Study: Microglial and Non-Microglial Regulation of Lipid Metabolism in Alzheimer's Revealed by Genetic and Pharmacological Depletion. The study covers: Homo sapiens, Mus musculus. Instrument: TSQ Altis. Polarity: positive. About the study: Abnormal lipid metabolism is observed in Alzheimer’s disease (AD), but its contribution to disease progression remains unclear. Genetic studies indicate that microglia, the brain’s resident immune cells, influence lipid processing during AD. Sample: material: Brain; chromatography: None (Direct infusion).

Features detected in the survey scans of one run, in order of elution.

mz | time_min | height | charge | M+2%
683.5 | 0.03 | 6.5e5 | - | -
601.9 | 0.04 | 5.0e5 | - | -
733.1 | 0.05 | 5.7e5 | - | -
712.9 | 0.05 | 4.8e5 | - | -
686.0 | 0.05 | 4.3e5 | - | -
869.1 | 0.05 | 3.3e5 | - | -
532.0 | 0.06 | 8.1e5 | - | -
563.6 | 0.06 | 4.9e5 | - | -
824.2 | 0.07 | 4.8e5 | - | -
911.8 | 0.07 | 4.6e5 | - | -
800.6 | 0.08 | 6.3e5 | - | -
668.5 | 0.08 | 4.7e5 | - | -
844.0 | 0.08 | 4.7e5 | - | -
625.6 | 0.08 | 4.6e5 | - | -
889.3 | 0.08 | 4.3e5 | - | -
886.5 | 0.08 | 3.9e5 | - | -
957.8 | 0.08 | 3.3e5 | - | -
593.9 | 0.08 | 6.0e5 | - | -
665.4 | 0.08 | 5.7e5 | - | -
779.9 | 0.08 | 5.6e5 | - | -
609.4 | 0.08 | 5.3e5 | - | -
645.7 | 0.08 | 4.5e5 | - | -
698.8 | 0.08 | 4.2e5 | - | -
921.1 | 0.08 | 3.8e5 | - | -
754.8 | 0.09 | 6.7e5 | - | -
666.7 | 0.09 | 6.4e5 | - | -
710.4 | 0.09 | 6.2e5 | - | -
673.0 | 0.09 | 5.3e5 | - | -
826.1 | 0.09 | 4.5e5 | - | -
925.7 | 0.09 | 4.3e5 | - | -
608.6 | 0.09 | 3.4e5 | - | -
905.8 | 0.09 | 3.4e5 | - | -
631.4 | 0.10 | 7.9e5 | - | -
598.8 | 0.10 | 6.7e5 | 1 | -
629.0 | 0.10 | 6.0e5 | - | -
779.1 | 0.10 | 5.3e5 | - | -
635.8 | 0.10 | 5.0e5 | - | -
597.5 | 0.11 | 5.5e5 | - | -
629.8 | 0.11 | 4.5e5 | - | -
653.7 | 0.11 | 4.2e5 | - | -
689.1 | 0.11 | 4.0e5 | - | -
958.5 | 0.11 | 3.7e5 | - | -
985.4 | 0.11 | 3.6e5 | - | -
949.2 | 0.11 | 3.5e5 | - | -
626.5 | 0.11 | 3.4e5 | - | -
509.6 | 0.11 | 3.3e5 | - | -
585.6 | 0.12 | 6.1e5 | - | -
558.8 | 0.12 | 5.7e5 | - | -
841.8 | 0.12 | 5.3e5 | - | -
894.5 | 0.12 | 3.7e5 | - | -
600.5 | 0.13 | 6.2e5 | - | -
610.9 | 0.13 | 4.7e5 | - | -
643.0 | 0.13 | 4.7e5 | - | -
528.6 | 0.13 | 4.3e5 | - | -
911.3 | 0.13 | 3.6e5 | - | -
715.5 | 0.13 | 4.7e5 | - | -
758.0 | 0.13 | 4.6e5 | - | -
855.7 | 0.13 | 3.9e5 | - | -
877.9 | 0.13 | 3.6e5 | - | -
862.3 | 0.14 | 7.7e5 | - | -
625.1 | 0.14 | 6.9e5 | - | -
598.0 | 0.14 | 5.7e5 | - | -
624.4 | 0.14 | 5.0e5 | - | -
610.5 | 0.14 | 3.9e5 | - | -
867.8 | 0.14 | 3.6e5 | - | -
880.3 | 0.14 | 3.4e5 | - | -
906.4 | 0.14 | 3.4e5 | - | -
902.1 | 0.15 | 4.5e5 | - | -
719.9 | 0.15 | 3.7e5 | - | -
549.7 | 0.15 | 3.4e5 | - | -
683.7 | 0.16 | 5.0e5 | - | -
777.3 | 0.16 | 4.7e5 | - | -
559.6 | 0.16 | 4.0e5 | - | -
961.9 | 0.16 | 3.9e5 | - | -
673.9 | 0.16 | 3.9e5 | - | -
655.9 | 0.16 | 3.7e5 | - | -
598.2 | 0.17 | 7.1e5 | - | -
719.4 | 0.17 | 4.9e5 | - | -
822.7 | 0.17 | 4.9e5 | - | -
644.6 | 0.17 | 4.5e5 | - | -
879.2 | 0.17 | 3.8e5 | - | -
867.4 | 0.17 | 3.6e5 | - | -
734.3 | 0.18 | 7.5e5 | - | -
626.9 | 0.18 | 5.8e5 | - | -
514.4 | 0.18 | 4.5e5 | - | -
612.1 | 0.18 | 4.0e5 | - | -
667.8 | 0.18 | 3.9e5 | - | -
910.7 | 0.18 | 3.8e5 | - | -
981.4 | 0.18 | 3.8e5 | - | -
856.7 | 0.18 | 3.7e5 | - | -
717.0 | 0.18 | 3.5e5 | - | -
892.9 | 0.18 | 3.5e5 | - | -
510.1 | 0.18 | 5.7e5 | - | -
881.1 | 0.18 | 4.1e5 | - | -
885.2 | 0.18 | 3.6e5 | - | -
584.7 | 0.19 | 5.1e5 | - | -
820.1 | 0.19 | 4.4e5 | - | -
667.0 | 0.19 | 3.9e5 | - | -
630.0 | 0.19 | 3.9e5 | - | -
777.6 | 0.20 | 5.5e5 | - | -
690.8 | 0.20 | 4.4e5 | - | -
717.8 | 0.20 | 3.7e5 | - | -
684.9 | 0.21 | 4.3e5 | - | -
686.0 | 0.21 | 3.8e5 | - | -
941.5 | 0.21 | 3.8e5 | - | -
951.7 | 0.21 | 3.6e5 | - | -
887.8 | 0.21 | 3.4e5 | - | -
836.8 | 0.21 | 3.3e5 | - | -
730.7 | 0.22 | 6.4e5 | - | -
597.0 | 0.22 | 6.3e5 | - | -
744.1 | 0.22 | 5.9e5 | - | -
580.3 | 0.22 | 5.6e5 | - | -
853.7 | 0.22 | 4.7e5 | - | -
646.2 | 0.22 | 3.9e5 | - | -
903.6 | 0.22 | 3.4e5 | - | -
881.9 | 0.22 | 3.4e5 | - | -
873.0 | 0.22 | 3.3e5 | - | -
557.1 | 0.23 | 1.1e6 | - | -
557.9 | 0.23 | 9.9e5 | - | -
599.2 | 0.23 | 7.9e5 | - | -
559.3 | 0.23 | 7.7e5 | - | -
749.0 | 0.23 | 6.0e5 | - | -
668.8 | 0.23 | 5.7e5 | - | -
579.3 | 0.23 | 4.8e5 | - | -
623.6 | 0.23 | 4.7e5 | - | -
785.8 | 0.23 | 4.6e5 | - | -
534.7 | 0.23 | 4.5e5 | - | -
831.8 | 0.23 | 4.4e5 | - | -
828.1 | 0.23 | 4.3e5 | - | -
978.6 | 0.23 | 3.9e5 | - | -
582.7 | 0.23 | 9.3e5 | - | -
590.4 | 0.23 | 8.2e5 | - | -
600.9 | 0.23 | 5.5e5 | - | -
556.6 | 0.23 | 3.6e5 | - | -
549.3 | 0.24 | 1.3e6 | - | -
756.2 | 0.24 | 5.9e5 | - | -
616.6 | 0.24 | 5.0e5 | - | -
577.7 | 0.24 | 5.0e5 | - | -
676.4 | 0.24 | 3.9e5 | - | -
640.4 | 0.24 | 3.8e5 | - | -
689.0 | 0.24 | 3.6e5 | - | -
598.9 | 0.25 | 5.6e5 | - | -
608.8 | 0.25 | 5.1e5 | - | -
542.9 | 0.25 | 4.9e5 | - | -
639.9 | 0.25 | 4.6e5 | - | -
829.4 | 0.25 | 4.3e5 | - | -
638.3 | 0.25 | 4.1e5 | - | -
609.8 | 0.25 | 4.1e5 | - | -
863.4 | 0.25 | 3.8e5 | - | -
687.7 | 0.25 | 3.7e5 | - | -
900.4 | 0.25 | 3.4e5 | - | -
711.4 | 0.26 | 8.9e5 | - | -
631.1 | 0.26 | 6.9e5 | - | -
644.0 | 0.26 | 4.4e5 | - | -
666.6 | 0.26 | 4.1e5 | - | -
989.6 | 0.26 | 4.0e5 | - | -
732.8 | 0.26 | 3.9e5 | - | -
825.3 | 0.26 | 3.9e5 | - | -
688.6 | 0.26 | 3.8e5 | - | -
950.7 | 0.26 | 3.7e5 | - | -
514.0 | 0.26 | 3.6e5 | - | -
887.5 | 0.26 | 3.5e5 | - | -
655.3 | 0.26 | 3.4e5 | - | -
894.1 | 0.26 | 3.3e5 | 1 | -
753.7 | 0.27 | 7.4e5 | - | -
594.6 | 0.27 | 6.4e5 | - | -
557.6 | 0.27 | 5.0e5 | - | -
626.7 | 0.27 | 4.7e5 | - | -
896.1 | 0.27 | 4.6e5 | - | -
699.5 | 0.27 | 4.5e5 | - | -
920.5 | 0.27 | 4.3e5 | - | -
913.8 | 0.27 | 4.1e5 | - | -
888.6 | 0.27 | 3.7e5 | - | -
994.6 | 0.27 | 3.4e5 | - | -
780.3 | 0.28 | 1.1e6 | - | -
911.6 | 0.28 | 7.3e5 | 1 | -
500.3 | 0.28 | 7.3e5 | - | -
656.8 | 0.28 | 6.2e5 | - | -
604.9 | 0.28 | 5.3e5 | - | -
802.7 | 0.28 | 5.0e5 | - | -
580.9 | 0.28 | 4.9e5 | - | -
880.5 | 0.28 | 3.9e5 | - | -
861.5 | 0.28 | 3.8e5 | - | -
917.4 | 0.28 | 3.8e5 | 1 | -
872.1 | 0.28 | 3.3e5 | - | -
897.7 | 0.28 | 6.8e5 | - | -
588.2 | 0.28 | 6.4e5 | - | -
514.9 | 0.28 | 4.9e5 | - | -
895.5 | 0.28 | 4.6e5 | - | -
878.8 | 0.28 | 4.6e5 | - | -
902.6 | 0.28 | 4.4e5 | - | -
726.9 | 0.28 | 4.1e5 | - | -
955.3 | 0.28 | 3.3e5 | - | -
856.4 | 0.29 | 6.4e5 | - | -
649.8 | 0.29 | 5.1e5 | - | -
621.1 | 0.29 | 5.1e5 | - | -
710.1 | 0.29 | 4.6e5 | - | -
504.9 | 0.29 | 4.4e5 | - | -
536.7 | 0.29 | 4.4e5 | - | -
601.7 | 0.29 | 3.8e5 | - | -
